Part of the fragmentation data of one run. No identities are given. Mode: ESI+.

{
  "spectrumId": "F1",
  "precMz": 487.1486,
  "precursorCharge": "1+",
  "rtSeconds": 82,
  "m_z": [90.9574, 98.9756, 116.9861, 128.9860, 158.9966, 198.1536, 219.0182, 237.0283, 243.0677, 261.0806, 279.0901, 285.1007, 297.1000, 303.0901, 321.1008, 339.1120, 404.7198, 441.1436, 464.4420],
  "abundance": [20, 163, 27, 25, 39, 23, 109, 100, 25, 183, 511, 27, 259, 316, 449, 98, 24, 1000, 29]
}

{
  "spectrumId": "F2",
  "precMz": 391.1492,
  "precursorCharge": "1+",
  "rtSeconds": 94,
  "m_z": [148.0370, 149.0237, 162.0527, 178.0480, 179.0554, 192.0633, 204.0634, 206.0426, 220.0580, 221.0661, 234.0741, 235.0820, 299.1004, 311.1005, 317.1123, 319.1352, 331.1263, 359.1213, 373.0703, 373.1380, 391.1494],
  "abundance": [7, 46, 67, 11, 89, 11, 134, 153, 39, 82, 56, 20, 17, 5, 5, 5, 37, 27, 10, 74, 1000]
}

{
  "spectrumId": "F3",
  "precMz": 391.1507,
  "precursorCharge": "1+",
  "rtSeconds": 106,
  "m_z": [82.0512, 149.0235, 161.0596, 162.0636, 167.0337, 178.0477, 179.0543, 204.0634, 206.0426, 220.0582, 221.0656, 229.1048, 244.1080, 299.1016, 319.1367, 331.1262, 359.1231, 373.1383, 391.1509],
  "abundance": [5, 100, 9, 6, 6, 10, 13, 164, 150, 36, 65, 26, 32, 12, 118, 52, 39, 80, 1000]
}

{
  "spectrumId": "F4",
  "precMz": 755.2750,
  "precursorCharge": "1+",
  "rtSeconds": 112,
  "m_z": [91.9131, 166.0110, 188.9299, 237.9246, 313.1151, 327.0970, 339.0966, 357.1066, 357.1499, 371.1216, 377.8965, 389.0816, 389.1322, 629.6274, 675.4436],
  "abundance": [25, 17, 15, 15, 320, 17, 21, 635, 35, 17, 19, 34, 1000, 18, 19]
}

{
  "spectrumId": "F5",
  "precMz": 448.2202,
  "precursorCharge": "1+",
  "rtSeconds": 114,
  "m_z": [75.0443, 83.9894, 85.0284, 97.0287, 108.1230, 116.0708, 127.0390, 145.0281, 163.0391, 177.0547, 180.0435, 193.0498, 195.0653, 205.1227, 223.1331, 233.0809, 241.1425, 251.0911, 251.1268, 256.1540, 269.1010, 290.9230, 301.1756, 343.1854],
  "abundance": [45, 29, 52, 37, 27, 29, 33, 165, 616, 1000, 31, 43, 766, 66, 45, 42, 41, 123, 31, 31, 422, 32, 132, 36]
}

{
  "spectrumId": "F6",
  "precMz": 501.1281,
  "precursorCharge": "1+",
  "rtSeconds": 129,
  "m_z": [98.9754, 110.9755, 116.9856, 158.9964, 161.0135, 170.9968, 177.0065, 179.0380, 201.0073, 219.0178, 221.0492, 231.0179, 237.0287, 263.0592, 323.0803, 341.0906, 341.1286, 455.1227],
  "abundance": [31, 11, 14, 42, 12, 27, 25, 47, 23, 202, 89, 13, 122, 43, 548, 202, 11, 1000]
}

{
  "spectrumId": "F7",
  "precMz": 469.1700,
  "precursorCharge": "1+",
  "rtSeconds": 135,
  "m_z": [95.0491, 135.0802, 170.8452, 193.9261, 206.0812, 207.0888, 221.1019, 222.1127, 253.1299, 254.1392, 260.0153, 317.1129, 335.0948, 335.1311, 405.1244],
  "abundance": [39, 134, 30, 31, 67, 49, 34, 219, 41, 190, 31, 176, 1000, 66, 32]
}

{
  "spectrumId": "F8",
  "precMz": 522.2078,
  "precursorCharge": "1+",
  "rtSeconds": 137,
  "m_z": [80.0499, 98.0601, 110.0966, 116.0708, 134.0813, 136.0758, 138.0914, 154.0504, 164.0712, 166.0866, 241.0981, 259.1079, 277.1187, 287.1026, 305.1130, 329.1134, 357.1086],
  "abundance": [13, 50, 14, 22, 1000, 28, 16, 12, 12, 44, 13, 17, 15, 96, 112, 37, 149]
}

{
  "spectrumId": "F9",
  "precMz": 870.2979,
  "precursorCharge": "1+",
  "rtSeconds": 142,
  "m_z": [84.0449, 126.8323, 130.0501, 145.0608, 195.0107, 199.0715, 207.0112, 211.0715, 236.0384, 264.0327, 274.1036, 393.0760, 423.0777, 818.9360],
  "abundance": [28, 30, 34, 1000, 148, 74, 49, 217, 73, 224, 35, 62, 33, 41]
}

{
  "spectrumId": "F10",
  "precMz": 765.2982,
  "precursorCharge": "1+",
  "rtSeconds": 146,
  "m_z": [77.8866, 179.0558, 180.0635, 222.0753, 228.0638, 231.2760, 234.0739, 391.1482, 733.2620],
  "abundance": [15, 95, 19, 18, 188, 17, 1000, 101, 26]
}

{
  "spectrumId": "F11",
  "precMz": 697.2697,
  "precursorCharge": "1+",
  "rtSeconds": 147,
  "m_z": [121.0933, 156.0656, 179.9125, 184.0160, 206.0816, 259.1078, 301.1181, 309.1845, 311.1020, 317.1126, 319.1290, 337.1398, 341.8042, 632.6319, 637.5846],
  "abundance": [24, 140, 25, 27, 46, 326, 870, 28, 41, 94, 1000, 143, 25, 28, 27]
}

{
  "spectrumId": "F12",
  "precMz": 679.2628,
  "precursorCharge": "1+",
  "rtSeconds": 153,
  "m_z": [124.0758, 138.0550, 141.9749, 146.0602, 154.8890, 255.1136, 256.0948, 259.1077, 273.1215, 283.1063, 299.1388, 301.1181, 311.1007, 314.1887, 319.1289, 336.9149, 337.1396, 343.1268, 461.7820, 526.0732, 623.5843],
  "abundance": [18, 22, 13, 23, 16, 19, 16, 484, 30, 23, 24, 1000, 22, 16, 868, 16, 117, 33, 14, 15, 15]
}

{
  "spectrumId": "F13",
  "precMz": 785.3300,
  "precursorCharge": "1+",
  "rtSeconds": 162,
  "m_z": [85.8973, 99.0005, 114.9956, 118.9412, 182.0812, 204.0654, 205.0681, 226.1077, 227.1111, 303.1346, 304.1392, 315.1340, 319.1292, 332.1368, 333.1435, 334.1480, 339.0997, 343.1273, 349.1393, 371.1241, 392.0085, 410.2650, 419.7874, 435.1485, 534.6093],
  "abundance": [18, 19, 24, 18, 96, 148, 33, 1000, 230, 129, 26, 25, 49, 39, 199, 45, 40, 36, 35, 84, 20, 25, 22, 23, 25]
}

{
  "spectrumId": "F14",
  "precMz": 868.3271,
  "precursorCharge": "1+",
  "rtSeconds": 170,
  "m_z": [85.8814, 116.0707, 125.9587, 152.0706, 164.0708, 171.9218, 290.3269, 414.1438, 446.1715, 464.1817, 472.1520, 476.1852, 488.1454, 490.8842, 492.1773, 498.1317, 502.1670, 516.1448, 523.1952, 532.4197, 535.1939, 546.1547, 552.1948, 563.1906, 564.1984, 578.1746, 671.4288],
  "abundance": [38, 39, 34, 37, 63, 39, 39, 46, 44, 51, 54, 43, 57, 40, 52, 46, 65, 53, 61, 39, 51, 68, 51, 1000, 441, 182, 42]
}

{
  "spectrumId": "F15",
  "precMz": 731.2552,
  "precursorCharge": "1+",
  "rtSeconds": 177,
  "m_z": [136.0761, 144.0421, 175.0601, 204.0653, 214.0476, 226.0482, 227.1190, 228.0634, 277.1306, 299.1001, 308.1484, 313.1164, 321.1208, 327.0954, 340.1038, 352.1392, 357.1068, 358.1144, 365.1098, 375.1168, 379.1270, 380.1348, 397.1373, 560.1656, 575.1871, 635.2091, 731.2527],
  "abundance": [11, 13, 30, 16, 15, 97, 11, 13, 13, 15, 18, 89, 64, 368, 47, 10, 173, 1000, 30, 15, 926, 792, 58, 11, 34, 11, 11]
}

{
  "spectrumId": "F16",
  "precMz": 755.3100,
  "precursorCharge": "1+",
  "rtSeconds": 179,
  "m_z": [95.0490, 136.0761, 148.1532, 201.9694, 204.0662, 220.0968, 315.0985, 325.1202, 339.0972, 341.1124, 347.1250, 355.1292, 368.0986, 369.1084, 381.1081, 387.1202, 400.1265, 401.1350, 442.1207, 506.1869, 513.8324, 520.2043, 521.2112, 534.1886, 553.2444, 566.2145, 598.2258, 673.2677],
  "abundance": [26, 56, 26, 29, 50, 51, 294, 37, 37, 108, 140, 50, 260, 662, 141, 66, 128, 272, 32, 67, 33, 35, 53, 250, 35, 1000, 260, 32]
}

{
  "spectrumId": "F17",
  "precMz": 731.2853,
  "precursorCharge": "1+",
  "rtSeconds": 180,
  "m_z": [163.0388, 179.0555, 180.0628, 215.1073, 315.0739, 317.0900, 339.1344, 345.1228, 347.1023, 351.1333, 360.0719, 361.0794, 367.1305, 389.1110, 392.0977, 455.1816, 470.2068, 483.1791, 484.1849, 498.2000, 514.1955, 516.2127, 542.1905, 548.1649, 574.2181, 575.1895, 699.2656, 731.2906],
  "abundance": [62, 324, 65, 60, 64, 61, 69, 65, 87, 115, 72, 142, 58, 120, 121, 73, 93, 79, 102, 219, 207, 600, 1000, 750, 371, 78, 346, 557]
}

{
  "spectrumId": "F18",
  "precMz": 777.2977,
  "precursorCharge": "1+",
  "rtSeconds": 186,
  "m_z": [86.9267, 153.1032, 218.0796, 298.0672, 338.0636, 497.1576, 512.1802, 515.1697, 524.1401, 528.1745, 530.1905, 533.1046, 544.2018, 556.1707, 562.2160, 587.7115, 588.1937, 620.2215, 630.3586, 713.2433, 717.4174, 745.2697, 761.1677, 777.2958],
  "abundance": [18, 29, 28, 40, 39, 27, 182, 83, 28, 36, 1000, 22, 21, 410, 239, 24, 311, 74, 22, 196, 82, 306, 24, 134]
}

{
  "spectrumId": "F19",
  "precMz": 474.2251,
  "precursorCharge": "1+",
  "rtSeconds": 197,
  "m_z": [85.8879, 125.8659, 129.1274, 134.0813, 149.0237, 162.7998, 163.0390, 167.0341, 172.0397, 204.0659, 227.2058, 341.1494],
  "abundance": [16, 18, 43, 1000, 152, 16, 29, 31, 154, 992, 20, 91]
}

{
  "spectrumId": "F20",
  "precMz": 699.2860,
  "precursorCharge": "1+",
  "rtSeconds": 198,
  "m_z": [97.8964, 105.0698, 110.0763, 165.8060, 189.1275, 198.1037, 198.7665, 201.1104, 229.1048, 230.9249, 239.9417, 245.8487, 332.1312, 345.1534, 363.1597, 395.9997, 466.3064, 481.2051, 484.3123, 495.2222, 496.2287, 502.3226, 542.2200, 551.2840, 595.2790, 655.2938, 683.7448, 699.2832],
  "abundance": [40, 56, 36, 37, 42, 44, 36, 76, 310, 40, 36, 47, 42, 75, 45, 44, 51, 205, 67, 180, 211, 71, 148, 306, 256, 762, 49, 1000]
}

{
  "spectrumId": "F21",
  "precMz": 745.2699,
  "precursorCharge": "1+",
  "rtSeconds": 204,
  "m_z": [179.0549, 232.0955, 279.0738, 283.0448, 288.0838, 297.0854, 302.1000, 314.0636, 327.0944, 329.0872, 351.0995, 459.1743, 498.1635, 514.1606, 542.1532, 557.1750, 574.1804, 588.1959, 589.2031, 653.2265, 713.2493, 745.2697],
  "abundance": [13, 13, 32, 26, 45, 14, 158, 293, 60, 294, 11, 11, 11, 12, 198, 53, 1000, 362, 234, 11, 11, 520]
}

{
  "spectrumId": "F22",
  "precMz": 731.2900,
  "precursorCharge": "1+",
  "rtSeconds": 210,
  "m_z": [91.9142, 148.0384, 179.0556, 180.0631, 234.0741, 317.0898, 330.0976, 331.1048, 339.0977, 345.1205, 361.0800, 362.0887, 363.1279, 364.1398, 389.1148, 391.1031, 391.1460, 393.1060, 407.1209, 421.1377, 422.1460, 511.1743, 518.1540, 528.1784, 578.2061, 667.2344, 699.2670, 731.2901],
  "abundance": [19, 17, 287, 17, 1000, 138, 108, 61, 30, 125, 824, 19, 18, 100, 70, 18, 100, 103, 60, 90, 25, 25, 35, 17, 21, 91, 186, 388]
}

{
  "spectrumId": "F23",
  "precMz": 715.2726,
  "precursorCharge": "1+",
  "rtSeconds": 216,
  "m_z": [148.0366, 150.0917, 179.0558, 180.0628, 226.0486, 316.0829, 327.0967, 345.1227, 351.1336, 357.1086, 358.1143, 360.0704, 361.0801, 363.1317, 364.1404, 389.1117, 392.0947, 405.2910, 454.2122, 467.1788, 468.1897, 482.2042, 498.1998, 500.2164, 526.1947, 548.1647, 558.2230, 683.2678],
  "abundance": [71, 48, 335, 49, 46, 39, 109, 38, 54, 48, 282, 123, 174, 393, 271, 73, 66, 35, 61, 42, 57, 147, 212, 587, 1000, 731, 438, 214]
}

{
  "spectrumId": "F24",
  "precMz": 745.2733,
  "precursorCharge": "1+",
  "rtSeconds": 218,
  "m_z": [127.0393, 142.1391, 341.1128, 353.1588, 379.4369, 391.1721, 473.1508, 541.2402, 542.2501, 574.1782, 578.1757, 592.9991, 597.3075, 641.2932, 685.3575, 701.3168],
  "abundance": [34, 25, 31, 66, 33, 45, 36, 37, 58, 188, 41, 34, 211, 105, 1000, 235]
}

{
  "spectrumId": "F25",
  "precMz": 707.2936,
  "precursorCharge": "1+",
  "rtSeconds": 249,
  "m_z": [75.9687, 237.7431, 243.1144, 248.0916, 280.1179, 306.0975, 376.1562, 430.1810, 448.9534, 458.1727, 490.1964, 518.1919, 550.2186, 642.6793],
  "abundance": [15, 17, 22, 44, 37, 114, 20, 25, 21, 92, 26, 218, 1000, 20]
}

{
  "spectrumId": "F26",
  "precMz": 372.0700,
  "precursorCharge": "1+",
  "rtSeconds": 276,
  "m_z": [98.9843, 121.9678, 174.9924, 251.0007, 327.0089],
  "abundance": [1000, 14, 409, 234, 64]
}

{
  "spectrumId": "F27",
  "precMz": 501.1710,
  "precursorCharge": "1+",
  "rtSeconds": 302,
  "m_z": [127.8643, 184.9300, 202.9397, 222.9451, 240.9559, 258.9669, 281.0986, 283.1153, 329.1202, 331.1364, 333.1513, 346.2600, 422.1375, 427.1357, 501.1709],
  "abundance": [20, 136, 275, 26, 427, 82, 41, 27, 42, 116, 1000, 27, 24, 156, 638]
}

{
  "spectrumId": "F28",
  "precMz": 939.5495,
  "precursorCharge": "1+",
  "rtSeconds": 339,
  "m_z": [319.0327, 497.1804, 556.1957, 629.2263, 746.2303, 773.3853, 776.3228],
  "abundance": [47, 221, 1000, 881, 52, 50, 47]
}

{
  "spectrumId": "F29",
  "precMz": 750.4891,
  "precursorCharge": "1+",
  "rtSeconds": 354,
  "m_z": [81.0699, 93.0703, 96.8754, 107.0854, 111.0440, 125.0607, 137.0597, 139.9761, 147.1164, 151.8156, 161.0957, 170.8660, 193.1206, 197.9980, 203.1786, 217.1667, 231.1746, 241.1586, 249.1861, 277.1804, 295.1895, 545.7249, 589.4464, 617.2867, 621.4733, 629.6824],
  "abundance": [45, 33, 33, 37, 66, 35, 578, 30, 39, 35, 40, 29, 45, 33, 132, 33, 144, 45, 98, 689, 145, 34, 1000, 41, 302, 34]
}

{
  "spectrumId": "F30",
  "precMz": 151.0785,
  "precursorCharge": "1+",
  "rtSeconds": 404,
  "m_z": [75.9547, 83.0608, 95.0857, 123.0807, 151.0758],
  "abundance": [26, 22, 162, 298, 1000]
}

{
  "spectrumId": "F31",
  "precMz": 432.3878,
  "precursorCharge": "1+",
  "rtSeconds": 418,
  "m_z": [109.1016, 121.0652, 136.0883, 137.0927, 138.0988, 149.0968, 150.0989, 153.0872, 164.0835, 164.1152, 165.0908, 166.0950, 167.0713, 167.0970, 168.1004, 192.1101, 205.1222, 206.1265, 207.1281, 432.3878],
  "abundance": [6, 6, 34, 25, 6, 5, 6, 6, 197, 7, 458, 442, 7, 202, 6, 8, 37, 80, 35, 1000]
}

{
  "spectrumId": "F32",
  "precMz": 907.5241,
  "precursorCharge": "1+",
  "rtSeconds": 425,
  "m_z": [181.0306, 208.1481, 441.1936, 495.1694, 496.1718, 541.2077, 569.2047, 582.7422, 597.1974, 628.2181, 629.2207],
  "abundance": [27, 32, 57, 53, 136, 124, 1000, 35, 196, 203, 412]
}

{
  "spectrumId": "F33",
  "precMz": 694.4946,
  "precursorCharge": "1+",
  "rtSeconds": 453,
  "m_z": [228.9727, 260.9672, 302.2576, 327.0792, 383.1404, 439.2033, 482.7692, 487.0472, 495.2658, 551.3298, 607.3911, 663.4564],
  "abundance": [32, 29, 26, 141, 421, 623, 35, 34, 1000, 547, 502, 411]
}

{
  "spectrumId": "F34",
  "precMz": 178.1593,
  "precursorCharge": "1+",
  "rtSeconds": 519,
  "m_z": [88.0217, 91.0544, 113.9644, 119.0492, 131.9743, 159.9698, 172.0305, 172.9534, 178.1589],
  "abundance": [207, 193, 36, 925, 164, 36, 35, 41, 1000]
}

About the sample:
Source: Cucumis melo
Mass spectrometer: q-exactive
Treatment: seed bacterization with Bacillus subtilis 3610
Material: leaf
Time: 45 days plant
Dataset: Bacterized plants 2 - control and 3610
